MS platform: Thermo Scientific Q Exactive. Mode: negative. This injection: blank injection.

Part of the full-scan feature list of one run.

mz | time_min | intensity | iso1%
196.842 | 2.96 | 4.6e4 | -
451.169 | 2.96 | 4.6e4 | -
116.893 | 2.96 | 4.4e4 | -
379.145 | 2.96 | 4.4e4 | -
109.040 | 2.96 | 3.8e4 | -
132.900 | 2.96 | 1.5e5 | -
376.996 | 2.96 | 1.3e5 | -
425.276 | 2.96 | 1.2e5 | 24
337.215 | 2.96 | 8.3e4 | -
469.219 | 2.96 | 7.6e4 | -
219.106 | 2.96 | 7.5e4 | -
401.040 | 2.96 | 7.5e4 | -
311.150 | 2.96 | 6.2e4 | -
450.177 | 2.96 | 5.4e4 | -
411.251 | 2.96 | 5.1e4 | -
404.014 | 2.96 | 5.1e4 | -
390.042 | 2.96 | 4.9e4 | -
429.011 | 2.96 | 4.3e4 | -
255.100 | 2.96 | 4.3e4 | -
197.060 | 2.96 | 4.2e4 | -
229.009 | 2.96 | 3.6e4 | -
435.295 | 2.97 | 8.8e4 | -
437.136 | 2.97 | 3.7e4 | -
631.507 | 2.97 | 7.9e4 | -
97.965 | 2.97 | 4.2e4 | -
378.993 | 2.97 | 3.8e4 | -
603.475 | 2.98 | 5.6e4 | -
71.013 | 2.99 | 9.2e4 | -
278.153 | 2.99 | 8.0e4 | -
301.121 | 2.99 | 5.2e4 | -
81.045 | 2.99 | 3.6e4 | -
144.035 | 2.99 | 3.6e4 | -
343.212 | 3.00 | 6.2e4 | -
309.101 | 3.00 | 5.3e4 | -
231.123 | 3.00 | 3.8e4 | -
241.030 | 3.00 | 6.9e4 | -
315.181 | 3.00 | 6.5e4 | -
210.052 | 3.00 | 4.3e4 | -
228.160 | 3.01 | 7.9e4 | -
243.160 | 3.01 | 6.1e4 | -
383.484 | 3.01 | 4.1e4 | -
173.004 | 3.01 | 2.8e5 | -
96.960 | 3.01 | 1.0e5 | -
331.480 | 3.01 | 7.7e4 | -
530.301 | 3.01 | 7.0e4 | -
411.157 | 3.01 | 6.1e4 | -
360.239 | 3.01 | 5.0e4 | -
257.176 | 3.01 | 4.6e4 | -
338.247 | 3.01 | 4.4e4 | -
435.202 | 3.01 | 4.0e4 | -
323.199 | 3.01 | 3.9e4 | -
453.131 | 3.01 | 3.9e4 | -
554.346 | 3.01 | 3.6e4 | -
243.046 | 3.02 | 3.8e4 | -
208.065 | 3.03 | 5.9e4 | -
173.004 | 3.04 | 3.4e5 | -
252.978 | 3.04 | 9.5e4 | -
119.035 | 3.04 | 4.1e4 | -
250.981 | 3.05 | 2.3e5 | -
242.103 | 3.05 | 6.9e4 | -
303.979 | 3.06 | 1.9e5 | -
398.104 | 3.06 | 8.7e4 | -
271.041 | 3.06 | 5.8e4 | -
300.067 | 3.06 | 5.4e4 | -
278.975 | 3.06 | 8.8e4 | -
108.996 | 3.06 | 5.7e4 | -
137.035 | 3.06 | 3.6e4 | -
110.036 | 3.07 | 5.4e4 | -
246.982 | 3.08 | 1.5e5 | -
248.979 | 3.09 | 2.4e5 | -
286.912 | 3.09 | 1.4e5 | -
409.986 | 3.09 | 6.3e4 | -
275.981 | 3.09 | 6.1e4 | -
311.912 | 3.09 | 3.8e4 | -
301.982 | 3.09 | 2.2e5 | -
300.968 | 3.09 | 7.0e4 | -
371.104 | 3.09 | 6.3e4 | -
115.003 | 3.09 | 5.7e4 | -
211.931 | 3.09 | 4.4e4 | -
276.978 | 3.10 | 2.2e5 | -
169.017 | 3.10 | 7.1e4 | -
515.101 | 3.10 | 6.8e4 | -
96.969 | 3.11 | 3.4e5 | -
312.908 | 3.11 | 1.3e5 | -
172.957 | 3.11 | 1.1e5 | -
232.924 | 3.11 | 9.5e4 | -
314.905 | 3.11 | 6.3e4 | -
222.968 | 3.11 | 4.8e4 | -
173.004 | 3.12 | 3.8e5 | -
332.915 | 3.12 | 1.0e5 | -
288.909 | 3.12 | 6.0e4 | -
99.009 | 3.12 | 4.1e4 | -
209.934 | 3.12 | 1.0e5 | -
98.967 | 3.13 | 1.3e5 | -
166.983 | 3.13 | 7.2e4 | -
154.947 | 3.13 | 6.7e4 | -
331.918 | 3.13 | 5.4e4 | -
222.990 | 3.13 | 5.2e4 | -
210.931 | 3.13 | 3.8e5 | -
252.941 | 3.14 | 7.5e4 | -
389.039 | 3.14 | 5.0e4 | -
254.938 | 3.14 | 3.7e4 | -
330.919 | 3.15 | 2.2e5 | -
277.977 | 3.15 | 4.1e4 | -
195.810 | 3.15 | 4.4e5 | -
199.805 | 3.15 | 2.8e5 | -
164.836 | 3.15 | 2.7e5 | -
153.868 | 3.15 | 8.3e4 | -
158.846 | 3.15 | 5.5e4 | -
257.819 | 3.15 | 4.2e4 | -
313.908 | 3.15 | 3.6e4 | -
173.004 | 3.16 | 3.8e5 | -
145.050 | 3.16 | 4.2e4 | -
175.001 | 3.16 | 1.5e5 | -
299.985 | 3.16 | 1.1e5 | -
329.922 | 3.16 | 6.0e4 | -
252.973 | 3.16 | 4.7e4 | -
258.921 | 3.17 | 9.1e4 | -
173.004 | 3.20 | 3.8e5 | -
198.954 | 3.21 | 1.6e5 | -
518.101 | 3.21 | 4.5e4 | -
489.490 | 3.22 | 3.7e4 | -
173.004 | 3.23 | 3.9e5 | -
197.958 | 3.23 | 4.3e4 | -
515.991 | 3.24 | 4.6e4 | -
328.484 | 3.24 | 1.5e5 | -
330.481 | 3.24 | 1.3e5 | -
354.985 | 3.24 | 1.2e5 | -
464.985 | 3.24 | 8.9e4 | -
353.987 | 3.24 | 4.6e4 | -
411.983 | 3.24 | 4.4e4 | -
329.482 | 3.25 | 1.7e5 | -
358.980 | 3.25 | 5.4e4 | -
548.015 | 3.25 | 3.6e4 | -
460.992 | 3.25 | 8.9e4 | 45
250.976 | 3.26 | 1.3e5 | -
356.982 | 3.26 | 1.3e5 | -
327.486 | 3.26 | 8.1e4 | -
305.976 | 3.26 | 7.9e4 | -
462.989 | 3.27 | 1.2e5 | -
355.984 | 3.27 | 1.0e5 | -
466.982 | 3.27 | 4.2e4 | -
200.931 | 3.27 | 4.1e4 | -
237.002 | 3.27 | 3.9e4 | -
382.486 | 3.27 | 3.9e4 | -
332.478 | 3.27 | 3.7e4 | -
357.981 | 3.27 | 6.2e4 | -
517.988 | 3.27 | 3.6e4 | -
173.004 | 3.29 | 3.8e5 | -
276.931 | 3.29 | 5.6e4 | -
407.988 | 3.29 | 5.0e4 | -
463.987 | 3.29 | 4.3e4 | -
225.071 | 3.33 | 4.5e4 | -
389.045 | 3.33 | 3.7e4 | -
258.055 | 3.35 | 8.4e4 | -
224.067 | 3.36 | 4.3e5 | -
180.077 | 3.36 | 7.4e4 | -
261.055 | 3.36 | 5.0e4 | -
116.035 | 3.36 | 3.6e4 | -
110.899 | 3.37 | 4.5e4 | -
134.047 | 3.37 | 3.2e5 | -
114.019 | 3.37 | 4.0e4 | -
257.023 | 3.38 | 4.1e4 | -
130.889 | 3.38 | 1.6e5 | 13
220.971 | 3.38 | 1.1e5 | -
260.044 | 3.38 | 5.5e4 | -
242.078 | 3.38 | 4.2e4 | -
74.024 | 3.38 | 4.0e4 | -
116.071 | 3.39 | 1.3e5 | -
201.025 | 3.39 | 6.3e4 | -
257.819 | 3.39 | 4.1e4 | -
130.087 | 3.40 | 2.7e5 | -
256.039 | 3.40 | 2.2e5 | 11
199.805 | 3.40 | 2.0e5 | -
128.892 | 3.40 | 1.4e5 | 13
96.922 | 3.40 | 1.3e5 | -
100.004 | 3.40 | 1.0e5 | -
155.911 | 3.40 | 9.7e4 | -
153.868 | 3.40 | 7.2e4 | -
272.034 | 3.40 | 5.8e4 | -
128.035 | 3.40 | 5.0e4 | -
201.802 | 3.40 | 4.6e4 | -
327.993 | 3.40 | 4.4e4 | -
158.846 | 3.40 | 4.1e4 | -
197.808 | 3.40 | 4.2e5 | -
195.810 | 3.40 | 3.3e5 | -
164.836 | 3.40 | 2.1e5 | -
248.034 | 3.40 | 7.7e4 | -
225.051 | 3.40 | 6.8e4 | -
255.822 | 3.40 | 4.7e4 | -
273.066 | 3.40 | 4.7e4 | -
88.004 | 3.40 | 4.4e4 | -
155.865 | 3.40 | 4.3e4 | -
164.839 | 3.40 | 3.9e4 | -
117.019 | 3.40 | 3.8e4 | -
112.040 | 3.40 | 3.8e4 | -
116.972 | 3.41 | 1.2e5 | -
157.908 | 3.41 | 7.0e4 | -
118.969 | 3.41 | 4.4e4 | -
305.056 | 3.42 | 8.6e4 | -
156.990 | 3.42 | 5.4e4 | -
341.032 | 3.42 | 4.6e4 | -
105.989 | 3.43 | 7.3e4 | -
129.005 | 3.43 | 6.6e4 | -
173.004 | 3.43 | 3.7e5 | -
72.009 | 3.43 | 6.0e4 | -
142.020 | 3.43 | 4.6e4 | -
106.041 | 3.57 | 4.9e4 | -
86.025 | 3.79 | 9.0e4 | -
221.066 | 3.79 | 5.4e4 | -
191.107 | 3.99 | 3.8e4 | -
199.035 | 4.03 | 4.5e4 | -
197.038 | 4.03 | 4.7e4 | -
253.123 | 4.05 | 7.2e4 | -
83.025 | 4.06 | 2.0e5 | -
221.104 | 4.06 | 7.3e4 | -
155.082 | 4.06 | 3.9e4 | -
99.972 | 4.07 | 4.9e4 | -
97.965 | 4.08 | 4.4e4 | -
194.057 | 4.09 | 7.4e4 | -
248.080 | 4.09 | 4.4e4 | -
250.041 | 4.10 | 4.1e4 | -
116.004 | 4.11 | 3.7e5 | -
119.976 | 4.11 | 7.5e4 | -
367.243 | 4.11 | 5.5e4 | -
252.038 | 4.11 | 5.5e4 | -
144.035 | 4.12 | 7.3e4 | -
146.032 | 4.12 | 4.8e4 | -
297.243 | 4.12 | 4.3e4 | -
170.051 | 4.13 | 4.7e4 | -
119.980 | 4.13 | 4.1e4 | -
117.983 | 4.14 | 5.9e4 | -
166.062 | 4.15 | 1.1e5 | -
92.025 | 4.15 | 3.7e4 | -
221.154 | 4.16 | 1.0e5 | -
269.212 | 4.16 | 6.5e4 | 18
236.105 | 4.17 | 1.4e5 | -
220.146 | 4.17 | 4.3e4 | -
235.181 | 4.20 | 6.2e4 | 18
299.259 | 4.23 | 6.8e4 | -
253.144 | 4.24 | 5.6e4 | -
158.126 | 4.24 | 8.9e4 | -
271.228 | 4.26 | 7.6e4 | 17
200.050 | 4.26 | 7.5e4 | -
183.066 | 4.28 | 1.4e5 | 9
163.076 | 4.28 | 6.5e4 | -
213.149 | 4.28 | 5.2e4 | -
243.027 | 4.29 | 4.8e4 | -
267.090 | 4.30 | 2.4e5 | 8
149.060 | 4.30 | 4.2e4 | -
199.134 | 4.30 | 4.2e4 | -
265.075 | 4.30 | 4.2e5 | 9
241.030 | 4.30 | 1.5e5 | -
243.046 | 4.30 | 8.8e4 | -
215.015 | 4.31 | 1.1e5 | -
388.155 | 4.31 | 4.2e4 | -
217.011 | 4.32 | 3.9e4 | -
219.175 | 4.33 | 1.2e5 | -
95.025 | 4.34 | 2.3e5 | -
118.001 | 4.37 | 2.6e5 | -
169.007 | 4.37 | 2.0e5 | -
333.111 | 4.37 | 6.9e4 | -
224.007 | 4.37 | 2.9e5 | -
222.010 | 4.37 | 2.2e5 | -
226.004 | 4.37 | 1.4e5 | -
314.905 | 4.37 | 3.8e4 | -
153.977 | 4.38 | 3.7e4 | -
171.004 | 4.39 | 2.0e5 | -
331.919 | 4.39 | 4.3e4 | -
151.980 | 4.39 | 3.6e4 | -
330.919 | 4.42 | 1.6e5 | -
119.998 | 4.47 | 4.4e4 | -
208.934 | 4.49 | 1.7e5 | -
491.020 | 4.50 | 4.9e4 | -
210.931 | 4.56 | 7.1e4 | -
332.916 | 4.58 | 7.3e4 | -
276.978 | 4.58 | 6.8e4 | 31
141.017 | 4.65 | 2.2e5 | -
105.989 | 4.70 | 7.6e4 | -
343.498 | 4.74 | 9.1e4 | -
344.497 | 5.11 | 8.6e4 | -
329.922 | 5.12 | 4.6e4 | -
141.030 | 5.19 | 3.6e4 | -
70.965 | 5.22 | 4.3e4 | -
478.003 | 5.30 | 4.3e4 | -
659.331 | 5.30 | 3.6e4 | -
106.041 | 5.31 | 5.1e4 | -
342.500 | 5.33 | 7.9e4 | -
370.000 | 5.48 | 8.3e4 | -
675.002 | 5.53 | 3.7e4 | -
371.997 | 5.55 | 5.4e4 | -
106.041 | 5.60 | 7.5e4 | -
277.010 | 5.65 | 4.9e4 | -
70.965 | 5.72 | 3.8e4 | -
141.030 | 5.72 | 4.0e4 | -
140.922 | 5.76 | 4.5e4 | -
706.007 | 5.79 | 3.9e4 | -
142.919 | 5.83 | 4.2e4 | -
195.888 | 5.88 | 3.7e4 | -
781.673 | 5.88 | 3.6e4 | -
115.003 | 5.89 | 6.0e4 | -
332.011 | 5.91 | 5.4e4 | -
70.965 | 5.91 | 4.8e4 | -
141.030 | 5.91 | 4.4e4 | -
392.317 | 5.91 | 4.1e4 | -
143.028 | 5.91 | 4.1e4 | -
704.675 | 5.92 | 3.8e4 | -
106.041 | 5.93 | 4.7e4 | -
768.000 | 5.96 | 3.8e4 | -
72.963 | 5.97 | 4.1e4 | -
70.965 | 5.97 | 5.7e4 | -
248.973 | 5.97 | 4.2e4 | -
141.029 | 5.98 | 5.2e4 | -
503.506 | 5.99 | 4.3e4 | -
800.006 | 6.00 | 3.6e4 | -
483.319 | 6.01 | 3.6e4 | -
871.343 | 6.02 | 3.7e4 | -
730.999 | 6.02 | 3.6e4 | -
252.941 | 6.03 | 6.9e4 | -
70.926 | 6.04 | 5.4e4 | -
345.495 | 6.05 | 5.0e4 | -
943.012 | 6.06 | 3.8e4 | -
604.330 | 6.09 | 4.0e4 | -
675.667 | 6.09 | 3.9e4 | -
341.501 | 6.09 | 4.4e4 | -
140.923 | 6.11 | 4.5e4 | -
142.919 | 6.11 | 4.3e4 | -
621.000 | 6.14 | 4.0e4 | -
925.677 | 6.14 | 3.8e4 | -
607.658 | 6.14 | 3.6e4 | -
196.063 | 6.15 | 3.9e4 | -
279.007 | 6.16 | 3.6e4 | -
141.030 | 6.19 | 5.2e4 | -
507.002 | 6.19 | 3.6e4 | -
396.501 | 6.19 | 4.6e4 | -
348.997 | 6.19 | 3.9e4 | -
835.508 | 6.20 | 3.7e4 | -
840.999 | 6.21 | 4.1e4 | -
424.989 | 6.22 | 3.7e4 | -
174.964 | 6.22 | 3.6e4 | -
70.926 | 6.23 | 6.1e4 | -
140.922 | 6.23 | 5.6e4 | -
142.918 | 6.23 | 5.5e4 | -
195.888 | 6.23 | 4.1e4 | -
442.659 | 6.23 | 3.6e4 | -
533.658 | 6.24 | 4.0e4 | -
841.998 | 6.26 | 3.9e4 | -
705.341 | 6.26 | 3.8e4 | -
143.026 | 6.27 | 5.1e4 | -
196.062 | 6.27 | 3.8e4 | -
604.330 | 6.28 | 4.3e4 | -
800.006 | 6.28 | 4.1e4 | -
943.344 | 6.28 | 3.7e4 | -
624.660 | 6.29 | 3.8e4 | -
586.663 | 6.30 | 4.4e4 | -
926.342 | 6.30 | 4.1e4 | -
424.989 | 6.30 | 3.7e4 | -
728.670 | 6.31 | 4.2e4 | -
495.661 | 6.31 | 3.8e4 | -
465.651 | 6.31 | 3.9e4 | -
730.999 | 6.33 | 3.9e4 | -
586.663 | 6.35 | 5.9e4 | -
781.008 | 6.35 | 3.6e4 | -
142.919 | 6.37 | 3.9e4 | -
925.676 | 6.37 | 3.7e4 | -
841.998 | 6.37 | 3.8e4 | -
731.000 | 6.38 | 4.0e4 | -
350.994 | 6.40 | 3.7e4 | -
195.887 | 6.40 | 3.6e4 | -
927.673 | 6.40 | 3.6e4 | -
876.003 | 6.42 | 4.2e4 | -
504.504 | 6.42 | 3.6e4 | -
875.336 | 6.42 | 4.2e4 | -
748.334 | 6.42 | 4.0e4 | -
804.000 | 6.43 | 4.8e4 | -
693.667 | 6.43 | 4.1e4 | -
70.965 | 6.45 | 3.9e4 | -
143.029 | 6.45 | 3.7e4 | -
925.011 | 6.45 | 3.6e4 | -
350.994 | 6.46 | 4.4e4 | -
507.667 | 6.46 | 4.6e4 | -
728.669 | 6.46 | 4.0e4 | -
677.997 | 6.47 | 3.6e4 | -
478.660 | 6.48 | 3.7e4 | -
819.670 | 6.48 | 3.7e4 | -
476.006 | 6.49 | 3.9e4 | -
841.333 | 6.49 | 3.9e4 | -
368.003 | 6.49 | 3.9e4 | -
703.344 | 6.49 | 4.3e4 | -
424.001 | 6.49 | 4.1e4 | -
620.999 | 6.49 | 3.8e4 | -
876.002 | 6.49 | 3.6e4 | -
607.658 | 6.50 | 5.5e4 | -
639.001 | 6.50 | 4.1e4 | -
589.991 | 6.50 | 3.9e4 | -
870.677 | 6.50 | 3.7e4 | -
495.661 | 6.52 | 4.2e4 | -
799.341 | 6.52 | 3.9e4 | -
786.000 | 6.53 | 4.4e4 | -
704.009 | 6.55 | 5.0e4 | -
